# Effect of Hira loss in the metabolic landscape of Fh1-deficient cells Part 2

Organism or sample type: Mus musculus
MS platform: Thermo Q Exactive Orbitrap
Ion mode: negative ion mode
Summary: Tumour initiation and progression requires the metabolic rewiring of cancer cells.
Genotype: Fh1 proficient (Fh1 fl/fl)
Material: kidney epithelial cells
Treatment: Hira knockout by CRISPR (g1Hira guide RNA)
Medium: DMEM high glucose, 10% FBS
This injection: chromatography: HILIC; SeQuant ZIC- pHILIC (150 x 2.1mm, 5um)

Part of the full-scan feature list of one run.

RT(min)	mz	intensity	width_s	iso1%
0.21	87.045	1.7e6	15	-
0.29	101.061	9.0e6	31	-
0.29	171.139	2.0e6	27	-
0.57	166.054	5.4e6	23	-
0.72	101.061	8.7e6	5	-
0.74	166.054	5.7e6	14	-
0.78	101.061	9.0e6	57	-
0.84	171.139	2.0e6	25	-
0.84	87.045	1.7e6	70	-
1.01	166.054	5.8e6	8	-
1.16	885.552	5.8e6	9	49
1.16	747.520	4.0e6	10	72
1.16	788.547	4.0e6	9	52
1.16	887.566	3.7e6	9	48
1.16	859.536	1.8e6	10	50
1.16	773.535	1.8e6	10	68
1.16	812.547	1.7e6	9	47
1.16	786.531	1.7e6	10	46
1.16	745.504	1.6e6	9	-
1.16	861.551	1.5e6	9	54
1.16	835.535	1.5e6	9	-
1.16	836.544	1.3e6	10	59
1.16	834.529	1.3e6	10	-
1.16	771.520	1.2e6	9	-
1.16	883.537	1.1e6	10	54
1.16	833.520	1.0e6	9	-
1.18	473.283	7.4e6	10	32
1.18	760.516	3.4e6	10	44
1.18	772.527	1.0e6	11	-
1.20	655.423	2.5e6	11	43
1.20	746.513	1.9e6	14	-
1.20	766.539	1.6e6	15	47
1.20	750.547	1.3e6	16	45
1.22	846.589	3.5e6	19	53
1.22	722.515	1.7e6	16	46
1.22	844.573	1.7e6	18	54
1.22	724.530	1.2e6	18	40
1.24	792.541	8.5e6	19	46
1.24	820.573	7.5e6	18	46
1.24	790.525	2.7e6	18	47
1.24	806.593	1.3e6	19	53
1.24	816.541	1.2e6	16	50
1.24	804.578	9.8e5	18	-
1.26	818.557	5.8e6	18	50
1.26	325.185	1.7e6	14	22
1.29	283.265	4.9e6	15	18
1.29	281.249	2.8e6	16	21
1.29	311.169	2.3e6	13	19
1.29	253.218	1.9e6	16	18
1.29	764.512	1.5e6	16	42
1.29	778.562	1.2e6	20	44
1.29	842.557	1.1e6	18	49
1.29	265.148	1.1e6	11	13
1.31	255.233	7.4e6	14	18
1.33	388.156	4.2e6	18	25
1.33	763.562	2.0e6	19	43
1.33	251.096	1.4e6	8	12
1.35	277.181	5.2e6	10	19
1.35	293.176	4.1e6	10	17
1.35	227.202	1.4e6	13	16
1.39	395.244	2.2e7	14	25
1.39	315.291	1.1e6	15	21
1.39	393.229	1.0e6	15	26
1.43	157.123	4.3e6	295	-
1.45	205.160	1.8e6	15	18
1.47	339.182	2.3e6	10	21
1.47	165.041	2.1e6	9	4
1.47	556.326	1.3e6	13	32
1.54	237.125	6.8e6	6	11
1.54	129.092	1.6e6	68	-
1.54	171.103	1.0e6	5	11
1.56	129.056	1.2e7	5	6
1.56	190.054	5.0e6	5	5
1.56	202.109	1.7e6	5	-
1.56	174.059	1.3e6	4	-
1.56	220.065	9.6e5	5	-
1.58	183.082	2.3e8	8	10
1.58	182.076	9.7e6	8	-
1.58	139.093	5.8e6	8	7
1.58	367.172	4.0e6	5	19
1.58	178.051	1.2e6	8	-
1.66	218.103	1.8e7	10	9
1.66	402.193	2.0e6	8	23
1.66	140.072	9.6e5	24	-
1.68	437.214	1.1e6	9	22
1.73	353.049	1.3e6	11	24
1.75	121.030	1.4e6	20	-
1.77	101.061	8.4e6	11	-
1.79	129.092	1.4e6	18	-
1.79	128.035	1.0e6	43	-
1.81	166.054	6.7e6	22	-
1.81	169.098	1.9e6	24	9
1.90	128.035	9.7e5	16	-
1.96	75.009	3.8e7	8	-
2.00	75.009	5.5e7	4	3
2.06	91.022	3.7e6	142	-
2.13	121.030	1.2e6	10	-
2.17	75.009	8.4e7	5	3
2.17	129.092	1.6e6	16	-
2.23	75.009	8.6e7	10	-
2.29	121.030	1.2e6	8	-
2.29	128.035	1.2e6	10	-
2.36	101.061	1.0e7	38	-
2.36	143.108	3.3e6	68	-
2.36	93.035	2.5e6	51	-
2.38	75.009	7.3e7	8	-
2.38	171.139	2.2e6	125	-
2.40	129.092	1.6e6	19	-
2.50	129.092	1.6e6	34	-
2.50	128.035	1.3e6	23	-
2.50	293.176	1.0e6	38	-
2.55	129.056	1.7e6	11	8
2.55	820.573	1.6e6	21	51
2.55	239.140	1.2e6	28	15
2.57	792.541	1.4e6	20	49
2.59	166.054	9.2e6	14	5
2.59	818.557	9.4e5	19	49
2.63	237.125	2.0e7	8	12
2.63	556.326	1.7e6	6	25
2.65	87.045	2.8e6	18	-
2.65	621.306	2.0e6	5	34
2.65	599.321	1.8e6	5	23
2.65	597.305	1.7e6	5	25
2.65	171.066	1.3e6	5	-
2.67	183.082	6.7e8	5	10
2.67	353.049	4.0e7	5	-
2.67	182.076	2.6e7	5	-
2.67	139.093	1.8e7	4	9
2.67	367.172	1.2e7	4	16
2.67	134.047	1.0e7	5	5
2.67	101.061	1.0e7	14	-
2.67	121.030	8.7e6	4	7
2.67	190.054	3.6e6	4	-
2.67	115.040	3.3e6	5	-
2.67	178.051	2.8e6	5	-
2.67	87.009	1.6e6	10	-
2.67	176.039	1.6e6	4	-
2.67	355.045	1.5e6	4	-
2.67	100.023	1.4e6	4	-
2.67	85.030	1.3e6	7	-
2.67	117.056	1.2e6	5	-
2.67	121.041	1.1e6	5	-
2.67	138.020	1.1e6	183	-
2.67	355.055	9.9e5	4	-
2.67	144.012	9.7e5	4	-
2.67	153.072	9.6e5	5	-
2.69	194.049	1.0e6	5	-
2.71	75.009	1.0e7	7	3
2.73	168.067	5.1e6	5	9
2.73	352.157	1.5e6	5	20
2.76	87.045	1.9e6	52	-
2.86	87.009	2.7e6	8	-
2.92	101.061	9.2e6	8	-
2.99	218.103	2.5e7	11	9
2.99	87.009	7.6e6	6	4
2.99	437.215	5.0e6	9	21
3.03	101.061	9.0e6	6	-
3.03	91.022	3.3e6	15	-
3.03	129.092	1.5e6	6	-
3.09	89.025	2.7e6	13	-
3.09	130.051	1.1e6	11	7
3.14	101.061	9.0e6	6	-
3.18	166.054	6.2e6	8	-
3.18	89.025	4.1e6	5	-
3.24	190.072	1.4e6	11	9
3.26	89.025	6.2e6	5	-
3.26	166.018	2.1e6	10	4
3.28	129.092	1.5e6	14	-
3.28	134.047	1.5e6	9	7
3.37	89.025	1.4e7	6	-
3.41	160.062	2.4e6	14	7
3.45	89.024	3.0e7	5	-
3.45	112.052	1.5e6	15	4
3.47	181.051	1.2e6	14	10
3.49	129.092	1.6e6	14	-
3.54	89.025	7.0e7	13	0
3.54	90.028	2.2e6	5	-
3.56	90.028	2.5e6	15	-
3.58	187.042	2.3e6	8	6
3.58	93.035	2.3e6	62	-
3.64	169.098	2.2e6	24	10
3.64	170.997	1.1e6	24	-
3.66	164.072	6.3e7	11	10
3.66	171.139	2.1e6	32	-
3.66	404.189	1.3e6	16	24
3.66	147.045	1.2e6	11	10
3.72	129.092	1.5e6	32	-
3.79	121.030	1.3e6	37	-
3.94	87.045	1.8e6	39	-
3.98	273.077	1.1e6	14	9
4.02	146.966	2.6e6	15	-
4.08	131.091	1.2e6	6	-
4.10	143.108	3.2e6	91	-
4.21	87.045	1.8e6	192	-
4.23	128.030	9.4e5	10	-
4.25	130.087	5.4e7	15	7
4.25	339.123	1.8e6	21	16
4.27	128.035	1.4e8	16	6
4.27	217.083	3.6e6	18	10
4.27	257.078	3.4e6	13	12
